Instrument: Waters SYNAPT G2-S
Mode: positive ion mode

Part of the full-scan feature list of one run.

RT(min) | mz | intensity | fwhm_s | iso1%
5.39 | 135.986 | 1.3e2 | 6 | -
5.39 | 145.028 | 1.3e2 | 15 | -
5.39 | 178.118 | 1.2e2 | 6 | -
5.40 | 144.074 | 2.6e2 | 4 | -
5.40 | 367.267 | 1.8e2 | 7 | -
5.40 | 247.890 | 1.4e2 | 7 | -
5.40 | 158.090 | 1.2e2 | 8 | -
5.41 | 130.001 | 1.8e2 | 8 | -
5.41 | 115.973 | 1.3e2 | 7 | -
5.42 | 136.916 | 2.4e2 | 10 | -
5.42 | 284.233 | 2.1e2 | 8 | -
5.43 | 171.144 | 4.8e2 | 7 | -
5.43 | 95.966 | 2.6e2 | 7 | -
5.43 | 485.369 | 2.1e2 | 5 | -
5.43 | 144.985 | 1.3e2 | 6 | -
5.46 | 312.327 | 4.8e2 | 4 | -
5.46 | 137.958 | 4.5e2 | 17 | -
5.46 | 135.073 | 3.9e2 | 5 | -
5.46 | 209.925 | 3.6e2 | 6 | -
5.46 | 262.132 | 3.4e2 | 7 | -
5.46 | 197.124 | 3.1e2 | 12 | -
5.46 | 125.979 | 3.1e2 | 8 | -
5.47 | 208.941 | 2.3e2 | 10 | -
5.47 | 293.109 | 2.1e2 | 11 | -
5.47 | 163.032 | 2.0e2 | 9 | -
5.47 | 103.949 | 1.6e2 | 6 | -
5.47 | 133.079 | 1.6e2 | 22 | -
5.48 | 99.962 | 1.9e2 | 6 | -
5.48 | 201.145 | 1.1e2 | 4 | -
5.49 | 156.036 | 4.8e2 | 7 | -
5.49 | 413.268 | 1.6e2 | 3 | -
5.49 | 89.052 | 1.2e2 | 10 | -
5.50 | 105.027 | 2.8e2 | 10 | -
5.50 | 222.124 | 1.9e2 | 4 | -
5.51 | 194.112 | 4.2e2 | 6 | -
5.51 | 225.106 | 3.7e2 | 4 | -
5.51 | 214.138 | 2.2e2 | 51 | -
5.51 | 275.107 | 1.8e2 | 5 | -
5.51 | 194.948 | 1.5e2 | 5 | -
5.52 | 100.949 | 3.4e2 | 8 | -
5.52 | 161.006 | 2.6e2 | 8 | -
5.52 | 172.128 | 2.4e2 | 4 | -
5.52 | 176.980 | 1.6e2 | 2 | -
5.52 | 90.969 | 1.4e2 | 4 | -
5.52 | 203.086 | 8.0e1 | 4 | -
5.53 | 130.959 | 3.9e2 | 2 | -
5.53 | 191.936 | 3.1e2 | 4 | -
5.53 | 111.961 | 2.8e2 | 9 | -
5.53 | 277.100 | 2.7e2 | 8 | -
5.53 | 182.129 | 2.4e2 | 6 | -
5.53 | 193.926 | 1.7e2 | 9 | -
5.53 | 158.956 | 9.7e1 | 4 | -
5.54 | 134.937 | 2.3e2 | 18 | -
5.54 | 115.000 | 1.1e2 | 3 | -
5.55 | 209.923 | 3.7e2 | 3 | -
5.55 | 199.177 | 1.8e2 | 24 | -
5.55 | 154.975 | 1.7e2 | 9 | -
5.55 | 317.049 | 1.4e2 | 7 | -
5.55 | 199.088 | 1.3e2 | 8 | -
5.55 | 222.955 | 1.2e2 | 4 | -
5.56 | 181.105 | 2.2e2 | 6 | -
5.56 | 156.955 | 1.5e2 | 7 | -
5.57 | 192.945 | 3.7e2 | 5 | -
5.57 | 192.143 | 2.6e2 | 8 | -
5.57 | 144.976 | 2.3e2 | 3 | -
5.57 | 97.954 | 1.9e2 | 6 | -
5.57 | 233.075 | 1.3e2 | 9 | -
5.57 | 101.932 | 1.2e2 | 6 | -
5.57 | 142.117 | 9.5e1 | 8 | -
5.57 | 213.154 | 8.0e1 | 4 | -
5.57 | 103.948 | 7.7e1 | 4 | -
5.57 | 187.089 | 2.0e2 | 6 | -
5.57 | 138.984 | 1.9e2 | 9 | -
5.57 | 218.926 | 1.8e2 | 9 | -
5.58 | 126.965 | 4.3e2 | 4 | -
5.58 | 143.952 | 1.8e2 | 5 | -
5.59 | 92.959 | 1.4e2 | 6 | -
5.59 | 184.880 | 1.4e2 | 5 | -
5.60 | 170.972 | 3.1e2 | 6 | -
5.60 | 142.959 | 1.7e2 | 10 | -
5.60 | 140.997 | 1.3e2 | 12 | -
5.60 | 192.935 | 1.2e2 | 12 | -
5.61 | 131.923 | 2.8e2 | 10 | -
5.62 | 141.978 | 3.5e2 | 7 | -
5.62 | 181.927 | 3.1e2 | 7 | -
5.62 | 201.883 | 2.4e2 | 5 | -
5.62 | 123.075 | 1.4e2 | 6 | -
5.63 | 183.108 | 4.0e2 | 8 | -
5.63 | 124.951 | 1.9e2 | 9 | -
5.63 | 193.926 | 1.6e2 | 8 | -
5.63 | 135.039 | 1.0e2 | 8 | -
5.64 | 136.925 | 2.1e2 | 13 | -
5.64 | 100.925 | 1.6e2 | 13 | -
5.64 | 407.239 | 1.5e2 | 10 | -
5.68 | 230.887 | 4.1e2 | 9 | -
5.68 | 172.128 | 3.6e2 | 7 | -
5.68 | 124.949 | 2.2e2 | 14 | -
5.68 | 170.092 | 1.9e2 | 6 | -
5.68 | 209.927 | 1.7e2 | 9 | -
5.68 | 229.101 | 1.3e2 | 7 | -
5.70 | 182.957 | 4.2e2 | 8 | -
5.70 | 285.298 | 2.8e2 | 6 | -
5.70 | 383.261 | 2.1e2 | 7 | -
5.70 | 429.250 | 2.0e2 | 10 | -
5.70 | 179.058 | 1.6e2 | 8 | -
5.71 | 95.966 | 2.3e2 | 16 | -
5.71 | 145.028 | 1.9e2 | 7 | -
5.72 | 184.988 | 2.2e2 | 11 | -
5.72 | 105.026 | 1.5e2 | 9 | -
5.72 | 168.950 | 1.3e2 | 4 | -
5.73 | 140.062 | 2.7e2 | 10 | -
5.73 | 209.922 | 2.4e2 | 14 | -
5.73 | 211.091 | 1.8e2 | 9 | -
5.73 | 156.956 | 1.0e2 | 6 | -
5.74 | 149.017 | 3.4e2 | 10 | -
5.74 | 131.944 | 2.2e2 | 9 | -
5.74 | 166.954 | 1.8e2 | 5 | -
5.74 | 148.105 | 1.7e2 | 4 | -
5.75 | 181.930 | 3.3e2 | 5 | -
5.75 | 222.126 | 1.7e2 | 4 | -
5.76 | 181.103 | 1.8e2 | 22 | -
5.76 | 144.976 | 1.5e2 | 4 | -
5.77 | 245.098 | 1.9e2 | 12 | -
5.77 | 368.272 | 1.1e2 | 4 | -
5.77 | 115.959 | 1.1e2 | 10 | -
5.77 | 260.935 | 1.0e2 | 10 | -
5.77 | 135.985 | 8.0e1 | 4 | -
5.78 | 190.931 | 3.1e2 | 4 | -
5.78 | 268.909 | 3.1e2 | 9 | -
5.78 | 118.079 | 2.2e2 | 5 | -
5.79 | 177.122 | 2.8e2 | 6 | -
5.79 | 98.963 | 1.2e2 | 7 | -
5.80 | 152.974 | 2.1e2 | 7 | -
5.80 | 219.895 | 1.6e2 | 4 | -
5.81 | 122.053 | 1.7e2 | 20 | -
5.81 | 275.044 | 1.5e2 | 7 | -
5.81 | 215.121 | 1.4e2 | 4 | -
5.82 | 279.863 | 1.5e2 | 4 | -
5.83 | 144.074 | 3.7e2 | 11 | -
5.83 | 195.117 | 2.2e2 | 13 | -
5.83 | 130.002 | 2.1e2 | 5 | -
5.83 | 138.967 | 2.0e2 | 7 | -
5.83 | 144.986 | 1.7e2 | 7 | -
5.83 | 177.106 | 1.6e2 | 4 | -
5.83 | 97.984 | 1.5e2 | 6 | -
5.83 | 193.914 | 9.9e1 | 10 | -
5.83 | 182.127 | 9.2e1 | 6 | -
5.84 | 158.091 | 4.6e2 | 9 | -
5.84 | 284.235 | 3.8e2 | 7 | -
5.84 | 275.048 | 3.3e2 | 9 | -
5.84 | 321.129 | 3.1e2 | 5 | -
5.84 | 239.149 | 2.0e2 | 5 | -
5.86 | 215.084 | 3.7e2 | 5 | -
5.86 | 133.080 | 2.4e2 | 4 | -
5.86 | 174.121 | 1.8e2 | 9 | -
5.86 | 158.955 | 1.5e2 | 6 | -
5.89 | 125.979 | 3.6e2 | 11 | -
5.89 | 413.272 | 2.8e2 | 5 | -
5.89 | 114.965 | 2.6e2 | 5 | -
5.89 | 135.983 | 1.3e2 | 7 | -
5.90 | 258.882 | 2.8e2 | 5 | -
5.90 | 204.112 | 2.8e2 | 13 | -
5.90 | 192.139 | 2.4e2 | 7 | -
5.90 | 101.933 | 2.2e2 | 5 | -
5.90 | 99.963 | 2.1e2 | 4 | -
5.90 | 201.106 | 2.0e2 | 11 | -
5.90 | 115.000 | 1.4e2 | 6 | -
5.90 | 97.954 | 1.1e2 | 6 | -
5.91 | 231.118 | 4.9e2 | 6 | -
5.91 | 156.956 | 1.5e2 | 5 | -
5.91 | 392.823 | 1.3e2 | 9 | -
5.92 | 135.074 | 2.8e2 | 8 | -
5.92 | 214.138 | 2.2e2 | 8 | -
5.92 | 172.128 | 1.9e2 | 4 | -
5.92 | 236.935 | 1.6e2 | 5 | -
5.92 | 105.026 | 1.3e2 | 6 | -
5.93 | 114.085 | 3.4e2 | 3 | -
5.93 | 112.961 | 2.6e2 | 2 | -
5.93 | 317.053 | 1.4e2 | 10 | -
5.93 | 98.964 | 1.3e2 | 12 | -
5.94 | 192.935 | 1.6e2 | 8 | -
5.94 | 218.150 | 7.8e1 | 4 | -
5.95 | 230.887 | 4.7e2 | 3 | -
5.95 | 192.944 | 4.2e2 | 4 | -
5.95 | 167.102 | 1.5e2 | 5 | -
5.96 | 166.953 | 1.7e2 | 30 | -
5.97 | 154.977 | 2.2e2 | 4 | -
5.97 | 140.961 | 1.8e2 | 13 | -
5.97 | 293.108 | 1.7e2 | 8 | -
5.98 | 139.958 | 1.4e2 | 4 | -
5.98 | 184.879 | 1.4e2 | 5 | -
5.98 | 88.946 | 1.3e2 | 6 | -
5.98 | 262.856 | 9.0e1 | 4 | -
5.98 | 181.105 | 2.1e2 | 4 | -
5.98 | 114.959 | 2.0e2 | 4 | -
5.98 | 140.997 | 1.5e2 | 5 | -
5.98 | 173.045 | 1.4e2 | 3 | -
5.98 | 118.079 | 1.3e2 | 6 | -
5.98 | 232.940 | 1.3e2 | 6 | -
5.99 | 183.108 | 4.2e2 | 19 | -
